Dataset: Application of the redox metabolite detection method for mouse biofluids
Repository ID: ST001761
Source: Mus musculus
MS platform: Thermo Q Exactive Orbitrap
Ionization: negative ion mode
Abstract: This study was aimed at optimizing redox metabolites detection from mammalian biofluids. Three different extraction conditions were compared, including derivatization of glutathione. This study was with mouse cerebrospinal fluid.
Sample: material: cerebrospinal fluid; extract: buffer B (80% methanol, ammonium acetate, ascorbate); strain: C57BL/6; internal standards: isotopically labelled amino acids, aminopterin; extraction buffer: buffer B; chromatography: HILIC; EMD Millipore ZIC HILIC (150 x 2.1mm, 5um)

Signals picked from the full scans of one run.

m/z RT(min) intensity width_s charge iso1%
192.911 0.11 1.6e4 18 - -
125.036 0.13 2.5e4 11 - -
138.941 0.13 1.9e4 18 - -
163.077 0.13 1.9e4 6 - -
295.228 0.13 1.8e4 6 - -
93.019 0.16 3.4e4 5 - -
138.056 0.16 1.7e4 9 - -
77.970 0.16 1.5e4 14 - -
97.030 0.16 1.5e4 8 - -
275.169 0.18 1.6e4 23 - -
213.150 0.18 1.5e4 15 - -
127.051 0.21 1.8e4 14 - -
213.113 0.21 1.5e4 6 - -
236.979 0.23 1.9e4 14 - -
194.989 0.23 1.8e4 6 - -
93.019 0.26 4.2e4 8 - -
134.047 0.26 3.2e4 14 - -
183.139 0.26 1.6e4 18 - -
126.056 0.26 1.5e4 18 - -
381.232 0.28 1.8e4 5 - -
166.044 0.28 1.8e4 20 - -
113.036 0.28 1.7e4 9 - -
130.051 0.28 1.5e4 9 - -
125.097 0.31 2.0e4 48 - -
166.015 0.31 1.6e4 15 - -
108.046 0.33 1.7e4 18 - -
106.041 0.33 1.5e4 6 - -
134.047 0.36 3.7e4 6 - -
143.035 0.36 1.9e4 9 - -
125.025 0.36 1.7e4 15 - -
125.036 0.36 1.5e4 14 - -
222.915 0.36 1.5e4 15 - -
402.888 0.36 1.5e4 23 - -
123.056 0.38 3.0e4 42 - -
225.150 0.38 1.8e4 9 - -
83.025 0.41 2.4e4 29 - -
149.061 0.41 2.3e4 83 - -
341.115 0.41 1.8e4 18 - -
109.077 0.41 1.5e4 11 - -
321.895 0.41 1.5e4 9 - -
206.163 0.41 1.5e4 20 - -
162.894 0.41 1.5e4 12 - -
159.103 0.43 2.2e4 30 - -
221.155 0.43 1.9e4 29 - -
227.129 0.43 1.8e4 6 - -
168.013 0.43 1.5e4 21 - -
117.929 0.46 5.0e4 21 - -
394.966 0.46 2.8e4 5 - -
166.958 0.46 2.0e4 6 - -
280.207 0.46 1.9e4 5 - -
130.993 0.46 1.8e4 8 - -
170.082 0.46 1.8e4 24 - -
163.040 0.46 1.5e4 8 - -
312.914 0.48 2.6e4 8 - -
103.999 0.48 1.9e4 11 - -
134.047 0.51 3.7e4 8 - -
134.036 0.51 1.7e4 11 - -
172.970 0.51 1.6e4 17 - -
142.051 0.51 1.5e4 15 - -
157.051 0.53 2.3e4 56 - -
143.035 0.53 2.1e4 15 - -
113.036 0.53 1.9e4 14 - -
239.129 0.53 1.8e4 6 - -
167.058 0.53 1.8e4 15 - -
265.163 0.56 2.5e4 5 - -
236.174 0.56 2.1e4 9 - -
77.970 0.56 1.7e4 8 - -
221.118 0.56 1.6e4 20 - -
80.012 0.58 1.7e4 20 - -
327.191 0.61 2.3e4 5 - -
201.077 0.61 1.6e4 6 - -
151.077 0.63 2.3e4 15 - -
165.997 0.63 2.1e4 80 - -
212.075 0.63 1.9e4 12 - -
166.015 0.63 1.6e4 6 - -
222.915 0.63 1.6e4 8 - -
139.015 0.63 1.6e4 35 - -
311.296 0.68 3.2e4 9 - -
112.999 0.68 2.3e4 27 - -
153.992 0.68 2.1e4 23 - -
223.077 0.68 2.1e4 12 - -
77.970 0.68 1.8e4 15 - -
139.077 0.68 1.7e4 29 - -
307.195 0.68 1.7e4 3 - -
113.097 0.68 1.5e4 12 - -
173.118 0.71 1.9e4 17 - -
299.913 0.71 1.7e4 5 - -
166.066 0.71 1.6e4 17 - -
105.056 0.71 1.6e4 9 - -
339.327 0.73 2.3e4 9 - -
116.035 0.73 2.3e4 18 - -
297.917 0.73 2.2e4 24 - -
107.934 0.73 1.6e4 8 - -
94.038 0.73 1.6e4 8 - -
130.087 0.73 1.5e4 11 - -
114.936 0.76 5.9e4 11 - -
180.989 0.76 3.7e4 5 - -
167.038 0.76 2.1e4 29 - -
394.966 0.76 2.0e4 3 - -
107.036 0.76 2.0e4 14 - -
166.051 0.76 1.7e4 91 - -
93.019 0.78 3.4e4 15 - -
395.390 0.78 2.2e4 8 - -
295.207 0.78 2.2e4 6 - -
192.103 0.78 2.0e4 36 - -
277.217 0.78 1.8e4 21 - -
109.077 0.78 1.7e4 14 - -
103.004 0.78 1.5e4 8 - -
239.129 0.78 1.5e4 18 - -
280.207 0.78 1.5e4 20 - -
127.051 0.78 1.5e4 8 - -
138.056 0.81 2.0e4 59 - -
145.087 0.81 1.7e4 24 - -
134.047 0.83 3.0e4 9 - -
265.164 0.83 2.1e4 14 - -
173.118 0.83 2.0e4 24 - -
153.031 0.83 1.9e4 18 - -
166.015 0.83 1.8e4 11 - -
96.970 0.83 1.7e4 26 - -
167.108 0.83 1.5e4 11 - -
130.087 0.83 1.5e4 6 - -
328.925 0.83 1.5e4 9 - -
105.936 0.86 2.7e4 87 - -
136.974 0.86 2.4e4 45 - -
180.989 0.86 2.2e4 20 - -
183.139 0.86 2.0e4 14 - -
125.061 0.86 2.0e4 54 - -
212.002 0.86 2.0e4 12 - -
125.024 0.86 1.9e4 17 - -
107.036 0.86 1.6e4 8 - -
121.066 0.86 1.5e4 12 - -
280.903 0.89 4.0e4 118 - -
240.059 0.89 1.8e4 9 - -
321.895 0.89 1.7e4 5 - -
151.051 0.89 1.6e4 21 - -
227.129 0.89 1.5e4 12 - -
166.957 0.91 2.1e4 33 - -
166.023 0.91 1.9e4 48 - -
224.028 0.91 1.6e4 8 - -
134.047 0.94 2.9e4 6 - -
426.861 0.94 2.5e4 9 - -
219.940 0.94 1.8e4 47 - -
201.077 0.94 1.7e4 8 - -
166.044 0.94 1.5e4 17 - -
114.936 0.96 6.4e4 8 - -
186.115 0.96 1.5e4 15 - -
251.202 0.96 1.5e4 6 - -
151.077 0.99 1.8e4 20 - -
225.150 0.99 1.8e4 9 - -
80.012 0.99 1.6e4 30 - -
169.087 1.01 3.9e4 6 - -
170.082 1.01 2.0e4 20 - -
221.118 1.01 1.7e4 12 - -
213.150 1.01 1.6e4 47 - -
310.178 1.01 1.6e4 6 - -
145.087 1.04 1.9e4 15 - -
394.965 1.04 1.9e4 5 - -
85.004 1.04 1.6e4 12 - -
232.925 1.06 3.6e4 15 - -
221.182 1.06 2.9e4 29 - -
201.113 1.06 2.2e4 38 - -
126.092 1.06 1.5e4 8 - -
140.035 1.06 1.5e4 11 - -
126.020 1.09 2.7e4 48 - -
139.077 1.09 1.8e4 41 - -
372.066 1.09 1.7e4 6 - -
77.970 1.09 1.6e4 20 - -
295.207 1.09 1.6e4 9 - -
168.013 1.09 1.6e4 18 - -
336.899 1.09 1.5e4 5 - -
114.936 1.11 5.2e4 6 - -
166.066 1.11 1.9e4 36 - -
122.036 1.11 1.6e4 6 - -
235.134 1.11 1.5e4 8 - -
183.066 1.14 1.7e4 6 - -
699.482 1.14 1.6e4 18 - -
113.036 1.14 1.6e4 17 - -
316.018 1.14 1.6e4 3 - -
139.938 1.14 1.6e4 8 - -
236.174 1.14 1.5e4 14 - -
328.925 1.14 1.5e4 11 - -
134.047 1.16 4.1e4 29 - -
251.165 1.16 1.7e4 18 - -
83.050 1.16 1.6e4 8 - -
236.078 1.19 1.9e4 5 - -
152.044 1.19 1.6e4 36 - -
223.134 1.21 2.4e4 5 - -
113.097 1.21 1.8e4 44 - -
130.993 1.21 1.7e4 32 - -
321.174 1.21 1.6e4 5 - -
310.878 1.23 2.3e4 7 - -
394.965 1.23 1.6e4 7 - -
239.140 1.24 5.4e4 5 - -
283.256 1.24 2.7e4 26 - -
282.911 1.24 2.6e4 8 - -
400.869 1.24 2.4e4 5 - -
180.989 1.24 2.2e4 11 - -
251.096 1.24 2.1e4 8 - -
253.145 1.24 1.8e4 5 - -
153.992 1.24 1.7e4 30 - -
